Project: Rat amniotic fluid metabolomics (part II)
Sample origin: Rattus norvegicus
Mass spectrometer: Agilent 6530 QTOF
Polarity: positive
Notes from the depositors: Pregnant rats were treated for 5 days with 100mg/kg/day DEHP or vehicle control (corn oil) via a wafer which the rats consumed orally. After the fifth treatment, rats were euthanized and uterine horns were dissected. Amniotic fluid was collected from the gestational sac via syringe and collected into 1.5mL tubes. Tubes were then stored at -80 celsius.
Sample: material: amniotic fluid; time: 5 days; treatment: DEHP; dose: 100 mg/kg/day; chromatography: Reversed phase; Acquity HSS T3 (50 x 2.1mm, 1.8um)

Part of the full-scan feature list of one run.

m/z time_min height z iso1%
328.142 20.01 2.1e3 2 56
267.163 20.06 6.0e3 - -
208.079 20.07 2.7e3 - -
228.589 20.08 6.7e3 2 31
142.030 20.08 2.5e3 - -
415.145 20.08 1.8e3 1 30
365.139 20.09 4.6e3 1 21
271.166 20.09 3.8e3 1 18
185.100 20.09 2.7e3 - -
301.142 20.10 5.3e3 1 25
285.149 20.11 3.0e3 - -
170.999 20.11 1.8e3 - -
285.146 20.12 2.8e3 - -
144.983 20.15 3.6e3 - -
381.261 20.15 3.1e3 1 19
310.235 20.17 5.2e3 - -
139.971 20.22 1.8e3 - -
173.972 20.22 1.8e3 - -
267.199 20.28 1.8e3 - -
266.209 20.29 4.2e3 - -
255.192 20.32 4.1e3 1 19
255.195 20.32 4.0e3 - -
139.972 20.34 2.2e3 - -
332.331 20.37 5.2e3 1 30
222.183 20.38 4.9e3 - -
222.181 20.39 4.5e3 - -
140.994 20.40 6.0e3 - -
140.962 20.40 2.9e3 - -
289.178 20.41 4.8e3 1 23
151.036 20.42 2.7e3 - -
140.071 20.46 1.8e3 - -
139.974 20.47 2.2e3 - -
168.985 20.50 4.0e3 - -
156.989 20.52 2.7e3 - -
163.076 20.52 2.7e3 - -
329.174 20.52 1.8e3 - -
319.224 20.54 3.0e3 - -
117.957 20.54 2.1e3 - -
322.271 20.55 3.8e3 - -
282.279 20.56 4.0e3 1 31
142.030 20.58 2.6e3 - -
211.109 20.59 2.2e3 - -
267.178 20.60 4.4e3 - -
357.240 20.60 4.0e3 1 24
152.948 20.60 2.1e3 - -
142.973 20.62 4.2e3 - -
200.083 20.67 4.7e3 2 22
324.220 20.67 3.2e3 1 30
179.571 20.67 2.8e3 - -
249.183 20.67 2.8e3 - -
273.182 20.67 2.6e3 1 20
317.115 20.67 2.0e3 - -
261.044 20.67 1.9e3 - -
295.221 20.67 1.8e3 - -
579.293 20.68 9.9e3 1 36
57.070 20.68 7.7e3 - -
363.113 20.68 6.2e3 1 23
273.184 20.68 2.3e3 1 22
281.178 20.69 4.3e3 - -
267.175 20.73 8.0e3 1 16
194.118 20.75 3.3e3 - -
91.055 20.75 3.2e3 - -
313.144 20.76 7.8e3 - -
339.249 20.76 3.0e3 - -
140.961 20.77 3.2e3 - -
129.027 20.78 3.8e3 - -
139.973 20.79 1.9e3 - -
269.209 20.82 6.2e3 - -
291.228 20.82 3.0e3 - -
363.112 20.83 9.0e3 - -
302.071 20.83 5.5e3 - -
57.070 20.83 5.3e3 - -
324.218 20.84 4.1e3 - -
317.117 20.84 3.5e3 1 18
261.046 20.84 2.5e3 1 20
151.539 20.84 2.0e3 - -
200.083 20.85 8.2e3 2 22
144.982 20.85 3.4e3 - -
261.044 20.85 2.8e3 1 17
142.031 20.87 2.8e3 - -
142.976 20.88 3.8e3 - -
423.251 20.88 2.2e3 1 26
156.988 20.91 2.5e3 - -
295.221 20.91 2.1e3 - -
143.030 20.92 2.4e3 - -
156.991 20.92 2.2e3 - -
117.957 20.93 1.8e3 - -
683.320 20.95 2.3e3 1 43
235.167 20.95 2.0e3 - -
302.306 20.97 8.1e3 1 21
311.216 20.99 2.1e3 1 25
295.173 21.03 9.5e3 - -
168.985 21.03 3.6e3 - -
273.184 21.03 2.5e3 - -
424.342 21.04 2.1e3 - -
343.331 21.06 2.3e3 - -
301.146 21.07 1.8e3 - -
142.032 21.08 2.7e3 - -
266.145 21.09 3.4e3 - -
309.219 21.09 1.9e3 - -
